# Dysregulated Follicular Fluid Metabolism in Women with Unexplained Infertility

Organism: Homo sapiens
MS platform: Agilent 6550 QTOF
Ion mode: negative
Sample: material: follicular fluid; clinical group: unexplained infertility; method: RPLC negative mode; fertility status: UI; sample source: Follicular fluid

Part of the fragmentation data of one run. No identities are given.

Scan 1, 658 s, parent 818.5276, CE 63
strong (>30%): 255.225 279.225 281.241 303.220 305.241
medium (5-30%): 168.024 168.041 169.041 224.063 231.205 256.188 256.230 257.231 280.229 282.240 283.256 304.222 305.190 306.246
weak (<5%): 152.990 225.060 259.236

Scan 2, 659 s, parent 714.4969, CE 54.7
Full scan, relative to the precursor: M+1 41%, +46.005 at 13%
strong (>30%): 255.228 279.225 281.242
medium (5-30%): 140.009 152.991 168.039 196.035 253.208 256.203 256.222 280.228 282.217 282.243 283.257
weak (<5%): 141.992 254.180 280.182 309.983 330.000 330.152 429.282 452.277

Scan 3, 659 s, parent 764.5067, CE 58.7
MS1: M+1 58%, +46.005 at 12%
strong (>30%): 168.038 255.225 283.256 303.226
medium (5-30%): 140.005 152.989 196.033 227.197 253.209 256.231 259.241 279.223 280.233 281.212 281.242 304.232 305.239
weak (<5%): 121.993 224.064 227.175 228.199 331.260

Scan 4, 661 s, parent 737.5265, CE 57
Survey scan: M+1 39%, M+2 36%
strong (>30%): 168.039
weak (<5%): 169.043 687.529

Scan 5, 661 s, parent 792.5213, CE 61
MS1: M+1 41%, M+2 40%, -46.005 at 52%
strong (>30%): 255.225 279.226
medium (5-30%): 168.036 256.232 280.228 281.241
weak (<5%): 224.063

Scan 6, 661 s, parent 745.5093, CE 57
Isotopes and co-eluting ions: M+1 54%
strong (>30%): 168.037
medium (5-30%): 115.059 115.072 119.079 122.983 140.008 163.005 170.992 178.993 196.035 255.231 255.246 265.254 279.203 279.232 280.208 280.236 281.236 282.243 303.225 594.449 661.383

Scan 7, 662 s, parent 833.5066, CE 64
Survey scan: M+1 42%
strong (>30%): 241.002 255.226 279.226
medium (5-30%): 152.992 222.995 253.209 256.209 256.228 280.228 281.240 282.246 283.256
weak (<5%): 168.041 222.963 241.994 242.010 253.174 259.017 281.189 283.205 284.260 315.034

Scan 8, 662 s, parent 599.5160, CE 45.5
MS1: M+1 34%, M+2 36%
strong (>30%): 130.970 144.860 173.098 229.978 262.991 277.982 280.997 290.213 298.979 391.958 396.943 415.967 432.995 461.304 474.975 544.227 547.490
medium (5-30%): 268.001 374.971 382.979 481.954 499.468

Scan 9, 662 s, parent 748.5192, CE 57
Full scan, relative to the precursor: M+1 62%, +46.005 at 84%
strong (>30%): 168.038
medium (5-30%): 122.000 140.012 166.007 169.038 177.088 196.033 205.196 227.195 239.201 253.207 255.229 268.258 282.247 285.251 303.216 304.234 313.215 331.231 331.261 462.287 596.464

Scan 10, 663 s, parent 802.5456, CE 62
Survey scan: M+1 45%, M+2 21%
strong (>30%): 255.225 279.225
medium (5-30%): 168.038 224.065 256.227 280.227 281.240 303.212
weak (<5%): 152.993 256.186 256.204 282.246 304.232 305.225

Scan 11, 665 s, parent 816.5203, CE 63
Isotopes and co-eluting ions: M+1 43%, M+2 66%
strong (>30%): 255.226 279.226 303.223
medium (5-30%): 168.038 224.057 256.229 280.195 280.232 281.241 304.229 305.238
weak (<5%): 152.969 163.074 205.186 225.069 257.231 259.200 259.219 259.239 282.246 306.238 306.259

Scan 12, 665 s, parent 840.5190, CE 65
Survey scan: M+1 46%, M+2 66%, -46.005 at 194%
strong (>30%): 255.226 279.228
medium (5-30%): 152.989 168.038 224.063 256.232 279.192 280.230 281.203 281.240 282.244 283.240 284.247 303.226
weak (<5%): 175.147 224.045 249.168 304.228 305.214 305.248 328.237 329.243

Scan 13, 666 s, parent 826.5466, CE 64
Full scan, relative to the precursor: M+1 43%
strong (>30%): 255.225 279.225 303.228
medium (5-30%): 129.965 152.993 168.036 212.976 224.043 224.064 256.232 280.218 281.236 303.176 304.228 305.192 305.240 403.258
weak (<5%): 259.192 259.238 283.261 301.202 306.245

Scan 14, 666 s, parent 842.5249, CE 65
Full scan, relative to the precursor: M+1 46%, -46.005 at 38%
strong (>30%): 168.038 255.227 256.229 279.219 281.243 283.255 303.223
medium (5-30%): 121.098 152.983 224.062 259.221 280.232 282.230 282.249 284.259 304.229 305.238 327.228 329.189 329.240 330.246 331.253

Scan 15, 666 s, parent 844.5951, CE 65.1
strong (>30%): 168.018 168.039 255.223 279.226 281.243 283.255 284.260 303.212 305.241
medium (5-30%): 144.861 224.063 259.209 267.219 269.246 281.214 282.249 284.229 304.214 306.226 306.247 329.238 331.257

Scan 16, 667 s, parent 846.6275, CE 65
strong (>30%): 168.041 255.222 279.224 281.236 283.260 303.227 304.230 305.245
medium (5-30%): 101.022 144.864 152.992 154.895 169.036 201.074 241.006 255.195 269.206 269.241 280.235 284.256 305.208 330.246

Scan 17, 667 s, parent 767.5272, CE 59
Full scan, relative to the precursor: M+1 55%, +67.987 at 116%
strong (>30%): 140.005 168.040 255.224 279.225 283.257
medium (5-30%): 115.052 152.992 168.027 224.064 253.213 254.215 256.228 279.174 280.227 281.200 281.241 284.263 303.227 304.227 305.192 305.238 306.246

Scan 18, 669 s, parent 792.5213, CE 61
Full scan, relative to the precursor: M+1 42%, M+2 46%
strong (>30%): 255.227 279.226
medium (5-30%): 168.036 224.064 256.226 280.230 281.242

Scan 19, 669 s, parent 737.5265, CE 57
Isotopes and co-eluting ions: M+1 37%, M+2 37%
strong (>30%): 168.038
medium (5-30%): 169.038
weak (<5%): 687.546

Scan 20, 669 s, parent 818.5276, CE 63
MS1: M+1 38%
strong (>30%): 255.224 279.227 281.240 305.239
medium (5-30%): 152.985 168.039 224.043 224.066 256.232 279.186 280.180 280.231 282.236 283.257 303.224 304.226 306.248
weak (<5%): 191.103 257.215 282.214 282.252 307.252

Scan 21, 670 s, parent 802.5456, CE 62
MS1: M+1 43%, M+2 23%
strong (>30%): 255.224 279.224
medium (5-30%): 168.038 224.065 256.232 280.227 281.239 303.221
weak (<5%): 151.120 152.994 168.016 229.188 257.234 263.053 282.242 283.217 283.255 304.232 305.232 448.278

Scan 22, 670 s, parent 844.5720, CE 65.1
strong (>30%): 168.038 283.257 303.221 305.237
medium (5-30%): 108.077 152.992 168.022 169.042 224.063 255.201 255.226 256.229 259.239 269.249 279.227 281.237 284.258 285.244 304.228 306.234 331.256 392.379

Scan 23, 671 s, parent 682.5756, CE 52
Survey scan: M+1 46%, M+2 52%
strong (>30%): 118.990 167.008 168.036 182.988 184.979 185.951 188.794 237.196 256.237 260.996 302.974 366.305 388.964 428.932 451.966 507.871
medium (5-30%): 112.979 374.986 389.947 390.340 404.943 583.984

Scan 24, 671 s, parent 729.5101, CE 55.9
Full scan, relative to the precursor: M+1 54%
strong (>30%): 152.966 152.992 255.222 279.212 279.227 281.244 282.242
medium (5-30%): 244.981 255.202 256.235 277.211 280.024 280.221 337.337 347.981 396.295 406.969 424.268 428.335 438.251 443.988 448.294

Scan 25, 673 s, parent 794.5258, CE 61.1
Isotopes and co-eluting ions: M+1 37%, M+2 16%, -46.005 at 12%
strong (>30%): 255.226 279.227 281.242
medium (5-30%): 168.040 224.066 256.227 257.231 280.226 282.242
weak (<5%): 133.098 154.000 224.035 253.211 283.221 283.252 303.195 331.203 331.259 493.406 536.346

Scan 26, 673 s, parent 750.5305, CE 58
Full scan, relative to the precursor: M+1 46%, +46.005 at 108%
strong (>30%): 140.006 168.036 303.226
medium (5-30%): 169.049 196.032 205.190 227.199 239.228 255.226 259.227 262.969 267.263 279.194 279.220 304.229 305.223 305.246 331.257 382.982 389.253 464.284 464.301

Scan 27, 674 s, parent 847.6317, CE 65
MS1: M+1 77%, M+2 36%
strong (>30%): 168.037 255.220 279.224 283.233 283.258 284.242 284.264 305.240 306.246
medium (5-30%): 119.011 149.046 152.990 170.988 174.991 224.064 269.240 279.191 281.227 281.249 303.216 304.228 305.205

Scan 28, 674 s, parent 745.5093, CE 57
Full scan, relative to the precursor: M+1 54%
strong (>30%): 168.039 281.234
medium (5-30%): 115.070 140.004 152.991 240.215 255.227 256.230 279.229 282.240 283.262 284.261 687.540
weak (<5%): 146.041 171.006 276.985 283.208 283.224 303.226 314.215 661.517 663.514

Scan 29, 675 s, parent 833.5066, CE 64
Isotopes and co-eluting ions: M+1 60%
strong (>30%): 152.991 241.004 255.226 279.225 281.241 283.258
medium (5-30%): 222.997 253.209 256.228 279.175 280.231 282.244 283.212 284.241 284.266
weak (<5%): 134.981 168.037 242.006 259.020 267.264 297.026 410.960

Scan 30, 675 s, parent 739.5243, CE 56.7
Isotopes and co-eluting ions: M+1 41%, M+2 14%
strong (>30%): 168.037 255.225 279.225
medium (5-30%): 169.042 224.065 280.231 281.233 283.252
weak (<5%): 140.001 152.995 170.042 202.989 227.195 256.228 281.251 451.304

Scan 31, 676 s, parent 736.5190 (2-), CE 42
strong (>30%): 168.038 687.532
medium (5-30%): 688.536 689.543
weak (<5%): 169.040

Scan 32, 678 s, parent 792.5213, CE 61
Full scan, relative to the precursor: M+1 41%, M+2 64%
strong (>30%): 255.226 279.227 281.242
medium (5-30%): 168.037 224.066 256.229 280.228
weak (<5%): 152.977 152.991 253.213 282.242 283.256

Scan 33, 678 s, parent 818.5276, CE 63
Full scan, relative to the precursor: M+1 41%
strong (>30%): 255.225 279.226 305.239
medium (5-30%): 168.036 224.061 256.230 280.223 281.241 283.218 283.257 284.261 303.226 306.243 307.253
weak (<5%): 152.990 257.233 282.247 284.238 304.230

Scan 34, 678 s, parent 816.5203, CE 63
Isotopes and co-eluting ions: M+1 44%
strong (>30%): 255.227 279.224 303.226 305.240
medium (5-30%): 168.037 224.061 256.224 280.232 281.240 283.255 304.225 306.243
weak (<5%): 152.993 169.041 199.994 257.236

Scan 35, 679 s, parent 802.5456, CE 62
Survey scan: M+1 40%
strong (>30%): 255.226 279.224 281.237
medium (5-30%): 168.036 224.067 256.232 280.225 282.243 303.223
weak (<5%): 152.991 159.117 169.036 224.041 257.231 259.244 283.216 283.260 303.179 304.213 305.190 305.240 466.320

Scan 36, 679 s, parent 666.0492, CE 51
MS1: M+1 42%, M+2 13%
strong (>30%): 184.034 249.049 620.045 666.048
medium (5-30%): 179.005 185.039 193.062 221.023 221.054 222.056 248.039 331.000 358.952 358.987 360.003 360.995 515.037 543.037 562.017 619.982 621.060 636.049

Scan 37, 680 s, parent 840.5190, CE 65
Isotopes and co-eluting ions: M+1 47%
strong (>30%): 168.036 255.224 303.225
medium (5-30%): 152.993 169.042 224.068 253.215 256.231 279.223 281.239 283.244 285.262 305.238 329.239 331.263
weak (<5%): 147.112 149.122 163.066 167.101 177.154 257.232 327.229

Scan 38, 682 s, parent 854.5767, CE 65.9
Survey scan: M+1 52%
strong (>30%): 168.040 283.259 303.215 305.240
medium (5-30%): 115.031 124.863 152.992 168.010 224.064 241.006 255.196 255.222 279.231 281.235 284.220 284.256 285.221 304.211 304.233 306.245 307.230 331.250

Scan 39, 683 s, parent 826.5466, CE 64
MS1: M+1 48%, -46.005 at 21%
strong (>30%): 168.037 255.223 279.223 283.256 303.225 305.240
medium (5-30%): 121.093 125.095 152.989 191.067 217.195 224.059 253.199 256.229 259.209 281.238 304.222 306.241 331.258 425.968
weak (<5%): 242.070 280.228

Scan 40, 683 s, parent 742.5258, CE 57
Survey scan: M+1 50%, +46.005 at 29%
strong (>30%): 168.038 255.226 279.224 281.238
medium (5-30%): 152.987 224.066 253.212 256.226 280.196 280.229 282.245 283.258
weak (<5%): 154.986 176.010 181.155 190.085 224.024 256.191 267.016 283.228 364.318 447.985

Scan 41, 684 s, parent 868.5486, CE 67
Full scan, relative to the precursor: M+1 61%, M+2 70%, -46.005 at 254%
strong (>30%): 283.256
medium (5-30%): 163.068 168.039 224.060 279.225 281.205 281.240 282.226 282.247 284.251 327.234 329.235
weak (<5%): 113.019 242.071 255.229 280.205 280.231 285.253 303.225 305.244 307.261 365.286

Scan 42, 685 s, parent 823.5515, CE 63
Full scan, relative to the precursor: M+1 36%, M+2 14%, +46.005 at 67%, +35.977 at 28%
strong (>30%): 168.037 255.227 279.226 280.224 281.240 282.245 283.255 284.260
medium (5-30%): 152.993 169.044 224.065 255.195 282.203 285.272 303.219 307.261
weak (<5%): 201.157 259.236 285.219 303.172 465.975 552.992

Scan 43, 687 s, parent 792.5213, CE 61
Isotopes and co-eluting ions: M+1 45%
strong (>30%): 255.227 279.227 281.243
medium (5-30%): 168.038 224.063 256.231 280.228 282.239 283.260
weak (<5%): 152.994 169.044 253.214 303.224

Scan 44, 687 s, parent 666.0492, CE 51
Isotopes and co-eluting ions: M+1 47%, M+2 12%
strong (>30%): 184.035 358.991 620.053 666.047
medium (5-30%): 179.004 185.037 221.058 239.949 248.043 250.051 297.970 359.959 359.995 486.029 487.040 515.034 516.031 543.037 619.999 621.026 621.059 636.054

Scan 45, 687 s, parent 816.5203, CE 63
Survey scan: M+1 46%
strong (>30%): 168.038 255.225 279.226 283.256 305.240
medium (5-30%): 224.063 256.227 280.226 281.242 303.217 304.228 306.247
weak (<5%): 152.973 259.234 282.237 307.256

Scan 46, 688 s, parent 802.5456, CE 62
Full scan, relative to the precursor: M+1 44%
strong (>30%): 168.035 255.226 279.224 281.242
medium (5-30%): 224.065 256.230 269.250 280.194 280.232 282.210 282.245 303.180 303.224 305.238 466.294
weak (<5%): 168.106 239.217 253.203 283.262 304.223 308.258 466.318

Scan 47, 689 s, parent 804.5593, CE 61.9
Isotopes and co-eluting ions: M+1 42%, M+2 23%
strong (>30%): 255.225 281.239
medium (5-30%): 168.039 224.061 253.193 256.233 269.240 279.223 280.224 282.201 282.247 283.252 303.227 305.235
weak (<5%): 123.987 168.010 253.213 255.181 269.217 304.206 305.196 307.220

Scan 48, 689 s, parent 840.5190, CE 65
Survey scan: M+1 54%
strong (>30%): 168.036 255.225 283.256 303.225
medium (5-30%): 224.057 253.207 256.190 256.225 259.238 279.225 281.243 305.206 305.243 329.240 331.249
weak (<5%): 152.985 163.072 231.207 257.226 304.224 327.186 329.204

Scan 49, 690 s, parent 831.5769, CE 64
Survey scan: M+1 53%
strong (>30%): 168.037 279.225 280.227 281.241 283.255 284.256
medium (5-30%): 152.990 169.045 206.056 224.062 241.003 255.223 258.997 269.242 282.220 282.249 303.226 304.217 304.231 305.238 307.253 331.259

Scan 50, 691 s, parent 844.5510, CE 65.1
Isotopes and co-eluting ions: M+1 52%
strong (>30%): 168.039 283.257 303.224 305.241
medium (5-30%): 152.994 224.066 255.229 259.233 281.237 284.227 284.262 304.233 306.244
weak (<5%): 152.980 169.040 225.061 256.231 281.205 285.264 307.262 331.231 331.255

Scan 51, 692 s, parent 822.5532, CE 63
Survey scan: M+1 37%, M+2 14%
strong (>30%): 279.226 280.228 281.236 283.254
medium (5-30%): 168.035 224.046 224.060 282.246 284.259
weak (<5%): 125.166 152.991 242.079 255.229 256.202 256.233 282.202 284.203 284.300 285.257 307.258

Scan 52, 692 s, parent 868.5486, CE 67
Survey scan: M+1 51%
strong (>30%): 283.253
medium (5-30%): 163.047 163.073 164.066 168.037 224.038 224.066 255.228 279.219 281.236 282.247 284.253 329.242 331.260
weak (<5%): 134.098 149.129 249.168 280.230 285.227 285.256 286.259 327.220

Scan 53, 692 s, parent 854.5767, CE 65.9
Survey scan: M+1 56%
strong (>30%): 168.038 283.256 303.222 305.240
medium (5-30%): 129.136 152.992 191.175 224.044 224.065 231.195 241.008 255.216 259.025 259.231 281.246 284.226 284.263 304.231 305.193 306.246 307.254 331.255

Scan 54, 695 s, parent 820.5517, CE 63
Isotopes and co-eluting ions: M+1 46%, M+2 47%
strong (>30%): 279.226 283.257
medium (5-30%): 168.039 280.230 281.240 284.259
weak (<5%): 152.993 224.046 224.063 255.226 282.244

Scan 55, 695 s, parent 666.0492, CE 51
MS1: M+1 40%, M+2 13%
strong (>30%): 184.036 358.991 620.055 666.039
medium (5-30%): 178.996 180.007 220.937 221.022 221.054 229.960 236.920 249.026 249.049 385.000 479.939 485.999 487.012 543.032 619.986 621.030 621.061 622.063

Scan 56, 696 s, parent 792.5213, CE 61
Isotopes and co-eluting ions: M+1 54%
strong (>30%): 168.038 255.226 279.225 281.241
medium (5-30%): 224.062 256.229 280.229 282.243 283.254
weak (<5%): 169.042 253.214

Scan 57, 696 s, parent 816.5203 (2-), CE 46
strong (>30%): 168.037 255.225 279.225 303.226 305.241 769.607
medium (5-30%): 224.061 256.229 280.227 281.242 283.255 304.231 306.243 767.597
weak (<5%): 224.037 277.206 282.244 304.195 307.257 327.224 480.295 768.609

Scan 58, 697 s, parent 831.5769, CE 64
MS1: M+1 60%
strong (>30%): 168.038 279.224 283.258
medium (5-30%): 255.217 255.231 280.222 281.238 282.242 284.258 303.226 305.228 305.245 307.258 331.255
weak (<5%): 169.046 211.899 253.175 258.970 285.264 297.279 305.205 306.246

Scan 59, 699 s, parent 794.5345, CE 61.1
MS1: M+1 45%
strong (>30%): 168.037 255.227 281.242
medium (5-30%): 224.061 256.229 279.224 282.245 283.253 305.240
weak (<5%): 152.993 169.043 279.174 280.231 282.197 284.236 304.200

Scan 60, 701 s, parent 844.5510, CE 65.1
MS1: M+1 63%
strong (>30%): 168.038 283.256 305.240
medium (5-30%): 224.064 284.262 303.223 306.238
weak (<5%): 152.992 169.044 281.243 304.227 307.251 331.256

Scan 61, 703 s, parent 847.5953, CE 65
strong (>30%): 168.038
medium (5-30%): 169.043 283.258 284.263 305.241 306.244 307.255
weak (<5%): 224.065

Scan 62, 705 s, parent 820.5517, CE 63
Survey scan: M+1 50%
strong (>30%): 168.038 279.225 281.240 283.257
medium (5-30%): 169.041 224.064 280.226 282.245 284.257
weak (<5%): 152.984 224.043 255.224 282.205 283.310 307.256

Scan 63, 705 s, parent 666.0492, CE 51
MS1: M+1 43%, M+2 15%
strong (>30%): 184.036 621.053 666.052
medium (5-30%): 163.002 179.006 185.037 193.061 219.070 221.058 222.057 233.057 249.041 306.195 358.989 359.985 515.037 619.997 620.058 621.008 636.001 636.056 637.052
